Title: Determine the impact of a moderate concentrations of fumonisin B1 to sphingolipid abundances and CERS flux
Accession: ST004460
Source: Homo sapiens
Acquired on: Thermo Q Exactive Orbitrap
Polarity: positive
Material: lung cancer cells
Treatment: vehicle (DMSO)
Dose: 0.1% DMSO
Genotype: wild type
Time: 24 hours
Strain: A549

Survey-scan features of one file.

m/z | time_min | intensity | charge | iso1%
810.683 | 12.92 | 2.1e6 | 1 | 56
866.664 | 12.93 | 7.2e6 | 1 | 56
756.591 | 12.94 | 2.3e6 | 1 | 51
790.633 | 12.94 | 8.8e6 | 1 | 47
813.686 | 12.96 | 1.8e8 | 1 | 60
822.741 | 12.96 | 3.9e7 | 1 | 52
835.667 | 12.98 | 2.0e7 | 1 | 58
844.723 | 12.98 | 4.1e6 | 1 | 55
848.653 | 12.98 | 2.3e6 | 1 | 52
609.631 | 13.01 | 2.8e7 | 1 | 41
627.642 | 13.01 | 1.5e7 | 1 | 42
649.624 | 13.01 | 6.2e6 | 1 | 40
551.504 | 13.03 | 8.2e6 | 1 | 36
586.541 | 13.03 | 6.3e6 | 1 | 35
591.496 | 13.03 | 3.0e6 | 1 | 35
774.602 | 13.05 | 4.5e6 | 1 | 46
824.653 | 13.07 | 3.0e6 | 1 | 47
816.650 | 13.09 | 2.2e7 | 1 | 53
838.631 | 13.09 | 3.0e6 | 1 | 57
839.702 | 13.14 | 3.0e6 | - | -
612.557 | 13.16 | 1.4e7 | 1 | 42
800.618 | 13.16 | 2.2e6 | 1 | 55
577.520 | 13.17 | 1.2e7 | 1 | 41
617.512 | 13.17 | 7.5e6 | 1 | 41
339.290 | 13.17 | 2.3e6 | 1 | 21
841.708 | 13.17 | 2.2e6 | - | -
791.693 | 13.19 | 4.8e6 | 1 | 41
790.690 | 13.19 | 2.7e6 | - | -
842.665 | 13.20 | 1.3e7 | 1 | 52
782.607 | 13.23 | 2.9e6 | 1 | 50
817.708 | 13.25 | 1.2e7 | 1 | 42
801.686 | 13.26 | 1.4e7 | 1 | 60
655.604 | 13.27 | 2.3e7 | 1 | 44
831.698 | 13.27 | 1.7e7 | 1 | 46
660.559 | 13.28 | 9.4e6 | 1 | 43
828.694 | 13.28 | 1.7e7 | 1 | 58
810.683 | 13.28 | 1.1e7 | 1 | 61
638.576 | 13.28 | 1.1e7 | 1 | 37
620.567 | 13.28 | 5.8e6 | 1 | 45
898.787 | 13.28 | 4.2e6 | 1 | 64
648.630 | 13.28 | 3.3e6 | 1 | 53
850.674 | 13.30 | 7.2e6 | 1 | 57
827.701 | 13.30 | 4.1e6 | - | -
603.535 | 13.31 | 2.9e6 | 1 | 43
832.242 | 13.32 | 1.1e7 | 1 | 81
892.681 | 13.37 | 2.6e6 | 1 | 59
868.680 | 13.40 | 4.1e6 | 1 | 59
758.607 | 13.42 | 2.7e6 | 1 | 46
948.803 | 13.45 | 7.5e6 | - | -
593.599 | 13.46 | 9.3e6 | 1 | 39
814.705 | 13.50 | 5.9e6 | - | -
949.806 | 13.50 | 5.2e6 | 1 | 36
812.699 | 13.50 | 4.7e6 | 1 | 57
836.687 | 13.50 | 3.7e6 | - | -
834.681 | 13.50 | 3.1e6 | 1 | 57
796.694 | 13.50 | 2.6e6 | 1 | 44
631.604 | 13.52 | 2.8e7 | 1 | 42
596.567 | 13.52 | 2.4e7 | 1 | 41
636.559 | 13.52 | 1.5e7 | 1 | 39
344.321 | 13.52 | 5.8e6 | 1 | 20
332.321 | 13.52 | 5.5e6 | 1 | 22
681.619 | 13.54 | 1.2e7 | 1 | 45
686.575 | 13.54 | 5.5e6 | 1 | 45
664.593 | 13.54 | 5.5e6 | 1 | 42
369.352 | 13.54 | 4.8e6 | 1 | 28
841.802 | 13.55 | 2.2e7 | 1 | 58
508.546 | 13.55 | 3.3e6 | 1 | 33
846.757 | 13.57 | 2.6e6 | - | -
802.670 | 13.58 | 3.3e6 | 1 | 50
815.701 | 13.61 | 8.6e7 | 1 | 58
837.683 | 13.61 | 1.4e7 | 1 | 59
840.693 | 13.62 | 5.8e6 | - | -
790.695 | 13.66 | 3.5e6 | 1 | 54
540.504 | 13.66 | 3.1e6 | - | -
785.740 | 13.67 | 2.8e7 | 1 | 52
841.717 | 13.67 | 7.9e6 | 1 | 54
619.652 | 13.69 | 2.3e6 | 1 | 44
637.663 | 13.69 | 4.3e7 | 1 | 46
655.673 | 13.69 | 2.8e7 | 1 | 45
677.655 | 13.69 | 1.4e7 | 1 | 42
636.657 | 13.69 | 3.4e6 | - | -
654.667 | 13.69 | 2.1e6 | - | -
632.626 | 13.73 | 6.4e6 | 1 | 42
630.619 | 13.73 | 4.8e6 | 1 | 61
650.636 | 13.73 | 4.3e6 | 1 | 40
648.630 | 13.73 | 3.4e6 | 1 | 52
672.618 | 13.73 | 2.4e6 | 1 | 42
614.573 | 13.76 | 5.9e6 | 1 | 40
619.528 | 13.76 | 4.0e6 | 1 | 37
579.535 | 13.77 | 7.4e6 | 1 | 38
875.790 | 13.78 | 2.9e6 | 1 | 30
376.396 | 13.78 | 2.6e6 | 1 | 29
844.680 | 13.79 | 6.7e6 | 1 | 51
874.787 | 13.86 | 4.7e6 | - | -
906.261 | 13.88 | 6.9e6 | 1 | 84
852.803 | 13.88 | 4.6e6 | 1 | 59
870.696 | 13.92 | 1.0e7 | 1 | 54
640.588 | 13.92 | 4.7e6 | 1 | 44
645.544 | 13.92 | 3.5e6 | 1 | 37
605.551 | 13.93 | 4.0e6 | 1 | 42
